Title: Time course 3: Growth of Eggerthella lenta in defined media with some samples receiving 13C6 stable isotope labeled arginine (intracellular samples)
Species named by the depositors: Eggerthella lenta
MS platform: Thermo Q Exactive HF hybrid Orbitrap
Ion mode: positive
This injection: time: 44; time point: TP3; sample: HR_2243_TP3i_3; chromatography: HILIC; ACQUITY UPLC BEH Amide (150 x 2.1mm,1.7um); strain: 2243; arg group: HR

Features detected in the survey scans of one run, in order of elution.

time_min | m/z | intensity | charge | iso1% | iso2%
8.21 | 703.1285 | 4.5e4 | - | - | -
8.22 | 173.0921 | 8.6e4 | - | - | -
8.22 | 208.1311 | 7.1e4 | - | - | -
8.22 | 233.1220 | 6.4e4 | - | - | -
8.23 | 203.1140 | 2.1e5 | - | - | -
8.23 | 156.0770 | 1.4e5 | - | - | -
8.23 | 182.0817 | 1.1e5 | - | - | -
8.23 | 159.0265 | 5.9e4 | - | - | -
8.23 | 181.1390 | 4.4e4 | - | - | -
8.24 | 164.0296 | 5.6e5 | - | - | -
8.24 | 122.0813 | 3.0e5 | - | - | -
8.24 | 100.1122 | 1.7e5 | - | - | -
8.24 | 184.0720 | 1.3e5 | - | - | -
8.24 | 205.0890 | 1.3e5 | - | - | -
8.24 | 75.0999 | 1.3e5 | - | - | -
8.24 | 129.0660 | 9.8e4 | - | - | -
8.24 | 305.0701 | 8.6e4 | - | - | -
8.24 | 198.0849 | 8.4e4 | - | - | -
8.24 | 196.1561 | 6.5e4 | - | - | -
8.25 | 219.9910 | 1.3e5 | - | - | -
8.25 | 237.1208 | 7.7e4 | - | - | -
8.25 | 195.1224 | 4.9e4 | - | - | -
8.27 | 233.1068 | 3.9e5 | - | - | -
8.27 | 240.1191 | 9.4e4 | - | - | -
8.27 | 148.0427 | 7.0e4 | - | - | -
8.27 | 214.1270 | 6.0e4 | - | - | -
8.28 | 161.0923 | 2.5e5 | - | - | -
8.28 | 162.0957 | 8.4e4 | - | - | -
8.29 | 90.0551 | 4.8e5 | - | - | -
8.29 | 70.0652 | 2.9e5 | 1 | 6 | -
8.29 | 198.1769 | 2.3e5 | - | - | -
8.29 | 100.1122 | 1.5e5 | - | - | -
8.29 | 241.9724 | 1.1e5 | - | - | -
8.29 | 161.1286 | 1.0e5 | - | - | -
8.29 | 140.1434 | 7.2e4 | - | - | -
8.29 | 214.1300 | 6.0e4 | - | - | -
8.31 | 214.0706 | 3.8e5 | - | - | -
8.31 | 214.1191 | 1.0e5 | - | - | -
8.31 | 214.0569 | 1.0e5 | - | - | -
8.31 | 196.1525 | 6.8e4 | - | - | -
8.31 | 214.0477 | 5.5e4 | - | - | -
8.32 | 214.1446 | 2.6e5 | - | - | -
8.32 | 196.1873 | 5.7e4 | - | - | -
8.33 | 70.0652 | 3.5e5 | - | - | -
8.33 | 76.0394 | 3.2e5 | - | - | -
8.33 | 222.1459 | 1.2e5 | - | - | -
8.33 | 251.1813 | 1.2e5 | - | - | -
8.33 | 197.9467 | 9.8e4 | - | - | -
8.33 | 120.0033 | 9.3e4 | - | - | -
8.33 | 157.0974 | 4.8e4 | - | - | -
8.34 | 77.0389 | 7.5e5 | 1 | 7 | -
8.34 | 120.0809 | 4.1e5 | 1 | 10 | -
8.34 | 175.1079 | 2.7e5 | 1 | 15 | -
8.34 | 88.0758 | 2.2e5 | - | - | -
8.34 | 105.0448 | 1.7e5 | - | - | -
8.34 | 162.1141 | 1.6e5 | - | - | -
8.34 | 179.1213 | 1.3e5 | - | - | -
8.34 | 163.0981 | 9.3e4 | - | - | -
8.34 | 138.9955 | 4.9e4 | - | - | -
8.35 | 95.0492 | 2.6e5 | - | - | -
8.35 | 198.1769 | 2.4e5 | - | - | -
8.35 | 118.0676 | 6.0e4 | - | - | -
8.35 | 99.0554 | 5.2e4 | - | - | -
8.36 | 87.0918 | 3.7e5 | - | - | -
8.36 | 60.0446 | 3.1e5 | - | - | -
8.36 | 247.1290 | 1.5e5 | - | - | -
8.36 | 139.0502 | 4.8e4 | - | - | -
8.37 | 119.0693 | 2.6e5 | - | - | -
8.37 | 214.1232 | 9.7e4 | - | - | -
8.37 | 562.3444 | 4.6e4 | 2 | 77 | -
8.38 | 164.9301 | 4.7e4 | - | - | -
8.39 | 106.0499 | 4.4e4 | - | - | -
8.40 | 216.0735 | 5.5e4 | - | - | -
8.41 | 72.0810 | 6.8e5 | - | - | -
8.41 | 196.1615 | 2.1e5 | - | - | -
8.41 | 327.0319 | 8.9e4 | - | - | -
8.42 | 319.1139 | 6.1e5 | - | - | -
8.42 | 320.1175 | 3.4e5 | 1 | 29 | -
8.42 | 341.0959 | 2.8e5 | - | - | -
8.42 | 342.0994 | 1.8e5 | - | - | -
8.42 | 198.1815 | 1.6e5 | - | - | -
8.42 | 216.0809 | 1.1e5 | - | - | -
8.42 | 119.0857 | 7.3e4 | - | - | -
8.42 | 219.0482 | 5.4e4 | - | - | -
8.44 | 90.0551 | 5.0e5 | 1 | 4 | -
8.44 | 70.0653 | 3.2e5 | - | - | -
8.44 | 95.0492 | 2.7e5 | - | - | -
8.44 | 192.1383 | 1.8e5 | - | - | -
8.44 | 97.9689 | 1.1e5 | - | - | -
8.44 | 197.1677 | 1.0e5 | - | - | -
8.44 | 231.1030 | 7.5e4 | - | - | -
8.44 | 217.0979 | 7.0e4 | - | - | -
8.44 | 140.9959 | 7.0e4 | - | - | -
8.44 | 190.1231 | 5.2e4 | - | - | -
8.44 | 140.9619 | 4.7e4 | - | - | -
8.44 | 220.1704 | 4.5e4 | - | - | -
8.45 | 223.9881 | 8.7e4 | - | - | -
8.45 | 90.9767 | 7.1e4 | - | - | -
8.45 | 304.8943 | 5.8e4 | - | - | -
8.45 | 139.0503 | 5.7e4 | - | - | -
8.45 | 218.0912 | 4.8e4 | - | - | -
8.45 | 228.2321 | 4.7e4 | - | - | -
8.45 | 214.1158 | 1.6e5 | - | - | -
8.45 | 159.9694 | 1.2e5 | - | - | -
8.45 | 107.9669 | 7.4e4 | - | - | -
8.45 | 196.1520 | 6.9e4 | - | - | -
8.45 | 106.0499 | 5.0e4 | - | - | -
8.45 | 253.1791 | 4.4e4 | - | - | -
8.49 | 214.1322 | 6.6e4 | - | - | -
8.49 | 78.0423 | 6.2e4 | - | - | -
8.49 | 198.1965 | 5.6e4 | - | - | -
8.50 | 166.0535 | 4.2e5 | - | - | -
8.50 | 157.0837 | 5.5e4 | - | - | -
8.50 | 214.0392 | 4.6e4 | - | - | -
8.51 | 494.8127 | 1.7e5 | - | - | -
8.51 | 188.0350 | 8.1e4 | - | - | -
8.51 | 139.9881 | 6.0e4 | - | - | -
8.52 | 252.1979 | 1.6e5 | - | - | -
8.52 | 226.1455 | 1.1e5 | - | - | -
8.52 | 147.0692 | 1.0e5 | - | - | -
8.52 | 268.9834 | 9.0e4 | - | - | -
8.52 | 251.1945 | 8.0e4 | - | - | -
8.52 | 157.1085 | 7.4e4 | - | - | -
8.52 | 167.1544 | 7.2e4 | - | - | -
8.52 | 132.1147 | 6.7e4 | - | - | -
8.53 | 191.0407 | 2.7e5 | - | - | -
8.53 | 101.0711 | 2.4e5 | - | - | -
8.53 | 192.0437 | 1.5e5 | - | - | -
8.53 | 147.0820 | 1.3e5 | - | - | -
8.53 | 242.0229 | 1.1e5 | - | - | -
8.53 | 348.0688 | 8.3e4 | - | - | -
8.53 | 130.0543 | 8.2e4 | - | - | -
8.53 | 159.1211 | 7.0e4 | - | - | -
8.53 | 131.0476 | 6.2e4 | - | - | -
8.53 | 181.1390 | 5.8e4 | - | - | -
8.53 | 347.0647 | 5.6e4 | - | - | -
8.53 | 338.1133 | 5.5e4 | - | - | -
8.54 | 214.0345 | 2.6e5 | - | - | -
8.54 | 151.0480 | 1.4e5 | - | - | -
8.54 | 243.0256 | 7.4e4 | - | - | -
8.54 | 119.0856 | 6.7e4 | - | - | -
8.54 | 245.9935 | 5.1e4 | - | - | -
8.55 | 196.1658 | 3.8e5 | - | - | -
8.55 | 60.0558 | 6.5e4 | - | - | -
8.56 | 87.0918 | 2.5e5 | - | - | -
8.56 | 196.1798 | 2.4e5 | - | - | -
8.56 | 149.0769 | 6.2e4 | - | - | -
8.56 | 198.1237 | 5.2e4 | - | - | -
8.57 | 251.1751 | 2.1e5 | - | - | -
8.57 | 185.0328 | 1.7e5 | - | - | -
8.57 | 186.0355 | 9.8e4 | - | - | -
8.57 | 231.1699 | 9.7e4 | - | - | -
8.57 | 153.0352 | 6.1e4 | - | - | -
8.59 | 149.0834 | 4.2e5 | - | - | -
8.59 | 268.1406 | 3.8e5 | - | - | -
8.59 | 148.0742 | 1.8e5 | - | - | -
8.59 | 217.1543 | 1.4e5 | - | - | -
8.59 | 152.0319 | 9.6e4 | - | - | -
8.59 | 213.2075 | 9.3e4 | - | - | -
8.59 | 214.9773 | 9.1e4 | - | - | -
8.59 | 152.0934 | 9.0e4 | - | - | -
8.59 | 221.1676 | 8.7e4 | - | - | -
8.59 | 152.0513 | 5.6e4 | - | - | -
8.59 | 233.1066 | 5.3e4 | - | - | -
8.59 | 198.1738 | 4.7e4 | - | - | -
8.59 | 115.0867 | 6.6e5 | - | - | -
8.59 | 265.0122 | 4.8e5 | - | - | -
8.59 | 90.0551 | 4.5e5 | - | - | -
8.59 | 156.0770 | 3.9e5 | - | - | -
8.59 | 214.1089 | 3.5e5 | - | - | -
8.59 | 286.9938 | 3.1e5 | - | - | -
8.59 | 133.0973 | 2.6e5 | - | - | -
8.59 | 214.0672 | 2.5e5 | - | - | -
8.59 | 122.0813 | 2.3e5 | - | - | -
8.59 | 83.0605 | 2.0e5 | - | - | -
8.59 | 346.0096 | 2.0e5 | - | - | -
8.59 | 105.0449 | 1.9e5 | - | - | -
8.59 | 369.0468 | 1.9e5 | - | - | -
8.59 | 196.1798 | 1.8e5 | - | - | -
8.59 | 74.0601 | 1.8e5 | - | - | -
8.59 | 214.1499 | 1.8e5 | - | - | -
8.59 | 264.0046 | 1.7e5 | - | - | -
8.59 | 370.0546 | 1.6e5 | - | - | -
8.59 | 319.1324 | 1.2e5 | - | - | -
8.59 | 372.0553 | 1.1e5 | - | - | -
8.59 | 392.0368 | 1.0e5 | - | - | -
8.59 | 419.3160 | 1.0e5 | - | - | -
8.59 | 391.0287 | 9.5e4 | - | - | -
8.59 | 223.0756 | 9.2e4 | - | - | -
8.59 | 200.9964 | 7.2e4 | - | - | -
8.59 | 235.0019 | 7.0e4 | - | - | -
8.59 | 70.0289 | 6.8e4 | - | - | -
8.59 | 198.1954 | 6.6e4 | - | - | -
8.59 | 209.1344 | 6.4e4 | - | - | -
8.59 | 134.0813 | 6.3e4 | - | - | -
8.59 | 279.9282 | 6.1e4 | - | - | -
8.59 | 394.0372 | 6.0e4 | - | - | -
8.59 | 267.0123 | 5.7e4 | - | - | -
8.59 | 269.1858 | 5.6e4 | - | - | -
8.59 | 119.0856 | 5.4e4 | - | - | -
